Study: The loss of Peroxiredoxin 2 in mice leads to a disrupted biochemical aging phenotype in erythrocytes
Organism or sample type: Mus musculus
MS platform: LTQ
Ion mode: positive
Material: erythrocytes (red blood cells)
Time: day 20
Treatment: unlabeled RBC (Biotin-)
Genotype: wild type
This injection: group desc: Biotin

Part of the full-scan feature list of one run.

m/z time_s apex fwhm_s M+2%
134.2 102 3.3e4 7 -
117.1 102 3.1e4 3 -
392.0 103 1.2e4 3 -
173.1 104 4.1e4 29 -
240.1 104 2.9e4 2 -
422.1 104 1.8e4 2 -
351.1 104 1.3e4 5 -
367.2 104 1.2e4 2 -
267.1 105 1.4e4 3 -
121.1 107 5.9e4 19 -
232.2 108 3.7e4 2 -
375.4 108 1.3e4 5 -
218.1 108 1.8e4 20 -
411.4 108 2.2e4 4 -
417.3 108 1.2e4 18 -
411.9 109 1.6e4 8 -
122.2 109 1.2e4 11 -
120.2 109 1.1e4 17 -
105.1 110 2.4e4 5 -
116.2 110 1.6e4 42 -
410.1 110 1.3e4 5 -
329.8 110 1.8e4 13 -
191.1 110 1.4e4 20 -
302.2 111 4.6e4 2 -
354.2 111 1.5e4 3 -
352.0 111 1.2e4 2 -
459.8 111 1.2e4 2 -
243.3 111 6.1e4 2 -
345.2 111 3.1e4 2 -
280.0 111 2.7e4 2 -
380.2 111 2.5e4 2 -
446.0 111 2.2e4 3 -
369.2 111 2.2e4 3 -
305.0 111 1.7e4 2 -
403.2 111 1.5e4 3 -
389.9 111 1.4e4 3 -
447.1 111 1.3e4 2 -
319.1 111 1.2e4 2 -
444.8 111 1.2e4 4 -
452.1 111 1.1e4 2 -
